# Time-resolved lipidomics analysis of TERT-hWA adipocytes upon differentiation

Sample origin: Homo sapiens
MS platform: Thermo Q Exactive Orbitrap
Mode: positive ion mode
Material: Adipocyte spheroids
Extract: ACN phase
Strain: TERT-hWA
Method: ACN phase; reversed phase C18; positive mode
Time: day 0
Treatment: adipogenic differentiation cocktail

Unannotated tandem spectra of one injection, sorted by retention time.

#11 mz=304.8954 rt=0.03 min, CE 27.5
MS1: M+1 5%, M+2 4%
90.9773,999 97.0068,42

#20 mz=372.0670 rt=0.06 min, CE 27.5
82.9457,348 90.9773,628 97.0060,478 97.0088,557 98.9847,999 119.8665,267 157.0641,256 158.9642,319 164.1738,258 164.9203,263 174.9927,604 246.8506,281 327.0783,540 327.9768,295

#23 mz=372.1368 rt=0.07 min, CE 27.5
82.9458,195 90.9773,999 97.0075,964 98.9848,648 108.8484,237 128.9149,265 174.9925,440 177.0181,195 196.2098,232 251.0005,367 275.8568,223 301.3196,217 327.0788,566 337.0027,233

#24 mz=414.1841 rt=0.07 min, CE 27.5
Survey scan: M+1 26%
66.0276,999 66.0296,893 80.9486,348 90.9773,400 97.0077,700 154.8907,146 164.9209,396 205.9029,145 220.9352,292 263.9830,164 274.8282,158 327.0784,350 372.0512,167

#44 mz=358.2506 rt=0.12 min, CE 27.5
55.0144,75 83.9226,66 91.0549,728 97.0065,228 100.9009,80 149.0236,475 164.9207,999 178.0154,72 185.0370,78 188.8148,80 215.0838,185 222.8795,546 232.9093,162 275.1412,123 283.9517,89

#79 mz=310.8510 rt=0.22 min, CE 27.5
97.0064,111 106.9512,61 164.9209,999

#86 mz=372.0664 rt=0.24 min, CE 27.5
90.9773,415 97.0072,999 98.9848,823 155.0599,211 168.1440,231 174.9925,694 236.9014,263 327.0780,811

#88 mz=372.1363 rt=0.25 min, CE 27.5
60.0816,198 90.9774,999 97.0059,316 97.0087,480 98.9848,573 108.9242,211 174.9927,544 212.0606,195 236.2898,267 326.7810,206 327.0795,290 353.8835,240

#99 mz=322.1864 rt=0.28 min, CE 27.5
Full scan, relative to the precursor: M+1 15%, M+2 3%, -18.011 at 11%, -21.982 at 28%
70.0845,378 97.0066,860 97.0094,496 115.0758,679 157.0496,669 161.0814,455 169.0471,452 187.0972,999 191.0224,458 315.0060,460 318.3302,410

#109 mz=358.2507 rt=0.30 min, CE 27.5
61.0484,71 91.0548,794 97.0059,197 149.0235,674 155.1587,87 164.9208,999 215.0839,156 222.8795,628 232.9085,99 275.1411,136 288.8774,90 299.3187,93

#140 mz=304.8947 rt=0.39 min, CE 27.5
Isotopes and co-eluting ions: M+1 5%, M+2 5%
66.0015,179 90.9773,999 97.0068,51

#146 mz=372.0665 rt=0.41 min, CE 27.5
61.0502,237 71.0494,240 72.9009,283 90.9772,474 97.0068,890 98.9848,999 153.9750,272 158.0732,220 174.9927,504 184.0167,283 327.0788,524

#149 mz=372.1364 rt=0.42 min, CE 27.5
60.0816,244 90.9772,999 97.0073,752 98.9848,864 159.0426,383 161.1770,248 164.9210,472 174.9926,434 270.1829,258 327.0781,662

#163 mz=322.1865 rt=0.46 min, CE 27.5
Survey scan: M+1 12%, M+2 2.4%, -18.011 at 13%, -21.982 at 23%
76.1064,393 78.9461,321 97.0076,999 116.8363,352 187.0963,545 193.1930,343 193.2010,402 216.1395,352 228.9165,412 275.2546,409 285.2794,345

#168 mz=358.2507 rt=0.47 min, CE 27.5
74.0978,70 78.9253,68 81.9973,61 90.9773,92 91.0549,586 97.0067,212 102.8806,60 149.0238,261 164.9209,999 193.9207,67 205.0873,70 215.0837,216 222.8796,508 223.9760,69 232.9084,133 270.8772,72 275.1412,89 351.9638,67

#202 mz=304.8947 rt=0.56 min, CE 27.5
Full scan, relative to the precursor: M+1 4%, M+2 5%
90.9773,999 97.0066,42

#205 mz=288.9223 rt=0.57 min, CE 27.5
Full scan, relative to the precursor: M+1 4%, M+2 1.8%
90.9773,999 97.0076,48 220.9349,196

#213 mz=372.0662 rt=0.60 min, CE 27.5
79.8769,340 85.0082,340 97.0058,726 97.0089,702 98.9848,999 102.0745,395 135.0636,388 141.1100,384 147.0663,371 164.9212,499 174.9925,796 327.0796,776

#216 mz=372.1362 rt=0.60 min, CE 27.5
84.0510,336 90.9772,999 97.0060,915 97.0093,582 98.9848,744 107.9671,499 174.9926,965 206.9253,292 327.0793,489 345.1294,311

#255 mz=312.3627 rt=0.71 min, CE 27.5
65.9673,92 65.9692,322 73.0291,46 75.0553,30 80.9486,579 82.9454,48 91.0550,211 97.0070,137 98.9847,191 122.9819,31 122.9864,33 138.9069,49 149.0238,119 155.0470,78 159.0425,36 196.8655,63 199.1192,34 312.3630,999

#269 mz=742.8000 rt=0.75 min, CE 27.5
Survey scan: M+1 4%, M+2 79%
80.9485,571 82.9456,192 196.8654,231 198.8625,313 206.8943,321 208.8913,238 216.9231,502 218.9199,220 226.9519,196 254.8243,493 256.8211,999 258.8181,251 264.8531,157 312.7832,168 314.7796,391 367.7831,256 369.7800,205 372.7384,280

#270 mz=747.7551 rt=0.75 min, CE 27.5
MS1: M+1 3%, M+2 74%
80.9485,52 97.0058,80 97.0090,76 256.8209,52 370.7415,329 372.7385,999 374.7356,959 376.7333,178 425.7420,71 427.7386,124 429.7369,40 615.2556,45

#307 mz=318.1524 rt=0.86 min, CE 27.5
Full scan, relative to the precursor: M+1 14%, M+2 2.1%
200.0898,330 256.1160,189 286.1266,999 318.1528,805

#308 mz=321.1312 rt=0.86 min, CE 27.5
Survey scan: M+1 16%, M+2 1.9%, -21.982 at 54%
321.0924,8 321.1315,999 321.1638,12

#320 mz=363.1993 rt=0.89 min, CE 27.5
90.9773,391 97.0076,22 158.9644,224 226.9516,26 251.0474,45 363.1992,999

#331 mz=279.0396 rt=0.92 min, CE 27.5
57.0708,193 80.9486,192 82.9456,62 90.9773,55 149.0237,999 191.0706,116 209.0814,149 261.1597,42 279.0403,145

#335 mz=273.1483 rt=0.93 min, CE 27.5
74.0972,999 96.9224,270 97.0067,255 181.0890,305 229.1219,697 255.1751,305

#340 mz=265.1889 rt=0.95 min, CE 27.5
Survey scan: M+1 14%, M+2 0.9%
80.9486,17 181.0651,21 191.1049,7 265.1891,999

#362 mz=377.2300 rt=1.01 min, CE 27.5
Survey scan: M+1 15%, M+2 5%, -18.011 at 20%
53.9661,17 54.0104,17 80.9486,38 82.9456,63 89.0603,34 97.0064,53 117.0108,29 120.0352,19 133.0864,25 147.0210,21 195.1223,21 198.8622,27 200.8600,27 209.1158,27 268.7166,22 333.3930,19 359.2215,33 377.2310,999

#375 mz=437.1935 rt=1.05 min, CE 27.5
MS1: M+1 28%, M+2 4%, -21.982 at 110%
303.1208,15 437.1945,999

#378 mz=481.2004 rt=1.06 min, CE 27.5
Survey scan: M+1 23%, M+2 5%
213.0543,175 329.1172,115 347.1278,999 463.1910,241 481.2017,904

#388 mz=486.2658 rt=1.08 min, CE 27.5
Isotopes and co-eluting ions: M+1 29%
119.0860,999 441.2090,52

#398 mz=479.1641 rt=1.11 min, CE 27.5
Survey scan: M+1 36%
80.9486,494 89.0604,256 90.9774,348 96.9227,110 97.0073,249 98.9191,95 105.1107,87 157.8744,93 158.9645,130 216.9232,315 226.9525,134 247.9611,109 274.2118,110 353.2601,97 367.9618,114 430.5107,135 438.1981,282 479.1640,999

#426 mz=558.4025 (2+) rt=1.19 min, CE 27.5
80.9487,209 87.0447,180 89.0603,999 97.0065,290 101.0966,147 103.0758,133 117.0915,151 133.0863,319 145.1228,778 147.1019,199 149.1176,140 172.1333,197 177.1125,139 189.1487,238 198.8620,169 203.1643,133 256.8217,516 579.7961,122

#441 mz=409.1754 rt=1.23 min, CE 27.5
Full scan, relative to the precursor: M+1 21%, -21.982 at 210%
164.9208,6 409.1758,999

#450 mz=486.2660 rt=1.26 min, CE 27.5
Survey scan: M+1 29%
119.0860,999

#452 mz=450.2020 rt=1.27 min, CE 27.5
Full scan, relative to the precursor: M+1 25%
409.1758,999

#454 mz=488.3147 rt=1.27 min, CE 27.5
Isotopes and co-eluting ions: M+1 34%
74.0972,165 80.9485,46 102.1283,999 119.0860,46

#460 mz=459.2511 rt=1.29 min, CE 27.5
58.9807,83 73.0769,104 80.9486,632 97.0066,308 97.0094,95 117.0443,91 119.0859,999 164.9212,194 206.8939,106 257.7401,93 300.3556,106 307.8126,99 309.2978,98 338.8178,86 343.1312,138 357.1273,118 358.1314,290 376.2345,107

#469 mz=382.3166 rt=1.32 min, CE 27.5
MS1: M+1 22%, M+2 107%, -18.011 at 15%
55.9698,187 59.0501,244 68.9007,197 80.9486,926 82.9457,373 97.0067,886 103.0760,999 138.9072,256 164.9214,284 164.9637,169 187.9683,197 198.8627,264 206.8956,207 228.8068,180 241.7725,178 302.9693,208 329.8695,194

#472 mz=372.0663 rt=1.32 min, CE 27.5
68.9117,322 80.9485,641 91.9593,339 97.0061,716 97.0088,553 98.9847,840 115.9719,395 250.8252,399 314.1378,365 327.0790,999 352.9524,397

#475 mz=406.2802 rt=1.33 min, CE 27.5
52.9894,84 67.0294,66 80.9485,241 81.9161,80 82.9456,177 90.9774,84 97.0076,425 164.9209,867 185.0815,206 186.1700,84 222.8795,602 280.8381,112 332.1338,202 333.1366,999 335.0458,88 389.1994,384

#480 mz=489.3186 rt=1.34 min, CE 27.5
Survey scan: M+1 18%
56.9391,95 67.0813,158 70.0641,101 74.0972,503 80.9486,654 90.9773,399 97.0058,234 97.0087,231 102.1283,999 103.1316,382 113.0038,129 120.0895,136 154.0706,123 158.9645,326 216.9231,351 226.9521,370 408.3654,111 442.7638,142

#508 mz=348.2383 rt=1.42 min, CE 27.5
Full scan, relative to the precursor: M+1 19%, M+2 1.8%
53.9995,67 80.9485,109 82.9456,118 90.8770,71 96.9223,94 97.0061,233 97.0095,112 145.8658,67 164.9207,999 211.0539,70 222.8794,323 231.0982,72 279.0869,68 314.2943,74 339.2141,64

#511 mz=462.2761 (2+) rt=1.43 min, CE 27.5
66.1705,109 66.1720,532 80.9486,186 97.0084,135 119.0859,999 120.0892,687 121.0925,116 135.0808,210 136.0841,135 278.8934,112 306.8521,54 312.1126,53 359.0301,110 399.1931,259 460.7110,56 536.7772,56 571.8546,56 723.9624,58

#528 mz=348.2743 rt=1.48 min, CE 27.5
80.9486,146 82.9456,164 97.0076,194 164.9208,999 222.8795,394 231.0980,88 251.9666,62 309.0320,62

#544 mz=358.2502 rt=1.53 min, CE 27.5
52.0641,63 61.0106,73 80.9484,92 90.9774,76 91.0548,811 96.9226,88 97.0056,173 97.0086,150 132.8843,69 149.0237,299 164.9209,999 205.0864,91 215.0835,212 222.8797,467 232.9081,185 275.1402,85 343.3299,78 350.0224,80

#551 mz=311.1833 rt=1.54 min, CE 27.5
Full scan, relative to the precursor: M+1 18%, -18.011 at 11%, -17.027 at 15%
50.0725,57 80.9484,70 83.0862,94 83.9736,64 90.8615,60 93.0247,84 96.0441,69 97.0071,315 159.8943,70 164.9210,633 208.0320,62 209.1172,87 247.8885,71 293.2114,105 311.1834,999

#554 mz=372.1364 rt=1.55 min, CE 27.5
80.9485,519 82.9456,475 90.9775,827 97.0063,526 97.0087,332 98.9846,999 126.0094,310 130.8246,308 139.0010,278 174.9926,575 189.1045,280 251.0012,419 327.0786,930 352.1143,324 366.3236,310

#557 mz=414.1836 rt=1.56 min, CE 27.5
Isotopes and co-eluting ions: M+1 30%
55.0535,277 58.9039,403 80.9486,900 87.9756,312 90.9773,999 97.0086,742 119.0858,379 164.9211,786 229.1949,330 271.2214,349 327.0785,910 369.1266,400 375.0372,349 376.9311,340 379.8490,401

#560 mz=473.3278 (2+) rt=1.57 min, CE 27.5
66.4024,491 66.4052,281 66.4090,382 66.4107,966 66.4124,273 80.9487,323 89.0604,835 97.0078,528 121.0652,370 133.0863,574 137.7924,191 165.0914,292 177.1125,347 221.1390,213 357.1472,999 478.1073,200 492.2321,226 728.3253,193

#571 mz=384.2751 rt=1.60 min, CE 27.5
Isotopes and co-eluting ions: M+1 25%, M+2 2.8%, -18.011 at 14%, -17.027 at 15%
80.9486,238 97.0066,999 100.0582,123 163.8261,118 164.9210,190 170.0169,129 189.2179,111 195.1390,202 207.1749,285 237.1129,533 281.2799,121 283.1541,168 291.1536,138 293.1735,145 313.0184,136

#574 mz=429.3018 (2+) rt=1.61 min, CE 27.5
66.1847,999 87.0447,116 89.0604,511 90.9772,161 97.0066,335 97.0093,106 121.0652,329 133.0862,586 164.9211,329 165.0913,153 177.1125,191 305.5543,102 322.5646,109 550.9727,101 598.9256,123 689.2059,107 761.0929,122 772.9589,107

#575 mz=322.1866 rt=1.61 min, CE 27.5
57.0708,123 65.9025,999 65.9044,266 80.9487,100 90.9810,87 93.9913,95 97.0083,386 108.1005,86 111.0445,110 114.1475,88 187.0968,167 258.1854,177

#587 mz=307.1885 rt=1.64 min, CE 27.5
65.8907,41 65.8925,230 90.9774,44 97.0080,73 164.9209,999 180.8949,57 307.1886,135

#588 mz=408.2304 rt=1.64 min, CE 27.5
57.0707,108 89.0604,406 90.9773,131 97.0079,363 114.9496,79 120.8361,79 133.0863,303 140.0842,86 164.9210,465 183.1582,85 195.1232,590 222.8793,171 224.8764,143 251.0475,999 311.1047,131 337.1202,87 406.7163,89

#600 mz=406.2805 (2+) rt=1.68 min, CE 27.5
66.4013,459 66.4038,999 66.4053,406 80.9486,474 97.0054,193 97.0081,356 104.6905,165 117.5454,160 129.0187,230 164.9209,736 185.0814,526 220.9352,182 222.8797,755 280.8391,207 290.3762,178 433.6178,164 605.0787,167 733.8892,186

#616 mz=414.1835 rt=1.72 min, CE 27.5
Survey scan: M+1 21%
64.8942,256 80.9487,397 90.9774,694 97.0079,946 102.1283,870 126.8502,297 154.8694,312 164.9209,584 258.8758,290 327.0790,999 369.1259,491 374.8700,371

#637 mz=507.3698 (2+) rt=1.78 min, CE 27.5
71.0863,104 80.0551,91 87.0447,119 89.0604,999 97.0081,133 102.0680,126 131.0708,93 133.0863,975 146.0942,89 149.1175,84 168.1070,78 177.1123,452 199.1258,119 306.8515,94 426.6697,80 757.9677,108 859.6470,83 879.9791,78

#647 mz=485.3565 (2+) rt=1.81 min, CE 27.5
71.0863,156 85.1019,200 87.0447,174 89.0604,999 97.0083,116 102.0682,112 131.0704,70 133.0862,990 149.1174,120 151.0970,50 155.0992,104 164.9211,65 177.1126,414 199.1257,56 221.1390,144 283.1761,56 357.1474,74 578.5818,52

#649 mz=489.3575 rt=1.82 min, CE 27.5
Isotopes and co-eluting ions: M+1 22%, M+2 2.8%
66.0644,999 66.0663,225 73.0892,118 80.9486,187 90.9773,361 97.0062,389 131.8581,105 158.9643,271 210.8644,107 216.9234,374 226.9519,127 356.8691,118 364.3427,156

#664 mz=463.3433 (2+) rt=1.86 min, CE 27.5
66.4027,176 66.4046,58 66.4059,46 71.0864,195 80.0552,76 85.1019,178 87.0447,139 89.0604,999 97.0085,68 102.0681,49 107.0707,57 131.0708,95 133.0863,781 149.1176,80 164.9206,66 177.1124,360 199.1257,104 221.1390,121

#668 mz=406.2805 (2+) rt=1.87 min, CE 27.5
66.0003,154 66.0018,999 80.9485,172 82.9456,162 97.0067,296 120.9757,93 129.0185,140 141.1875,81 164.9211,388 181.5775,84 185.0812,710 222.8794,296 259.1547,204 317.4917,84 529.0198,86 642.5638,82 774.3922,96 792.0992,82

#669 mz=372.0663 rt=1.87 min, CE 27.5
59.9748,163 72.0155,152 85.0291,223 94.8751,159 97.0073,507 98.9847,336 145.0310,152 174.9926,351 186.8959,152 210.8370,168 269.2673,999 278.8910,156 305.1153,164 327.0786,491

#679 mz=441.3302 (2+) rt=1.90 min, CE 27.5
65.9802,252 65.9822,113 71.0863,238 85.1018,187 87.0447,76 89.0604,999 90.9772,262 97.0078,117 107.0708,66 124.0811,96 131.0706,57 133.0862,857 149.1175,133 155.0992,107 158.9644,240 177.1124,423 199.1256,95 221.1389,124

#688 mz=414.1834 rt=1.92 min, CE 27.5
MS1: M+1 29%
52.0275,215 68.9764,251 80.9486,750 82.9457,437 90.9774,999 97.0061,357 103.0398,310 164.9211,433 190.0724,230 220.9350,605 230.7408,271 248.0197,248 327.0784,813 368.1721,272 369.1269,553

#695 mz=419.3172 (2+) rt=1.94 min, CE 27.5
66.0038,571 66.0057,79 71.0863,354 80.9486,76 85.1018,208 87.0448,73 89.0604,999 90.9773,119 97.0070,171 133.0862,995 149.1176,167 155.0993,76 164.9209,140 177.1126,465 199.3032,60 221.1384,101 224.8763,72 327.2000,75

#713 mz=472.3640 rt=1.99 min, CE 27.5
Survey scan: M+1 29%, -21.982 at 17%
74.0974,393 80.9486,899 89.0605,439 90.9774,369 97.0086,999 103.0876,321 111.8438,287 116.0709,422 133.0863,413 164.9211,357 186.2231,274 186.9381,309 210.8329,295 278.8942,559 315.1809,706

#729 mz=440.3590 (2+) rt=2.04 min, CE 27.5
66.0007,936 71.0863,172 80.9485,127 85.1018,180 89.0604,999 90.9773,967 97.0055,146 97.0087,128 133.0861,662 158.9644,774 177.1123,217 226.9519,183 236.9076,113 239.1484,110 283.1759,163 372.1657,406 423.3325,162 873.9907,93

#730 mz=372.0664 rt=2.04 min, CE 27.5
65.8924,562 65.8944,999 80.9487,126 82.9454,144 90.9772,147 97.0086,373 98.9846,250 148.0255,106 164.9205,132 174.9929,210 191.7728,125 196.0694,120 212.0501,116 224.0991,129 269.2670,209 275.2173,105 327.0786,164 343.7771,109

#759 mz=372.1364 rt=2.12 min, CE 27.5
66.0674,999 66.0694,687 90.9773,413 97.0061,443 98.9847,540 107.9674,150 174.9922,333 288.1747,163 327.0794,357

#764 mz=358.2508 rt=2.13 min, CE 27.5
91.0548,759 97.0068,208 149.0236,429 164.9208,999 209.0820,82 215.0840,252 222.8795,391 232.9098,114 267.7114,88 275.1420,77

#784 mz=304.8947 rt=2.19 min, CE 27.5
57.0708,124 71.0864,145 85.1019,146 89.0604,99 90.9773,999 97.0076,85

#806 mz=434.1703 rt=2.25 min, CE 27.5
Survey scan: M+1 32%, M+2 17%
65.8979,116 65.9462,368 65.9481,999 95.9547,105 97.0061,340 97.0095,201 110.8682,99 164.9208,517 195.7968,126 202.9482,112 203.8614,110 223.0641,215 242.7962,128 280.3478,131 306.8525,348 325.3902,131
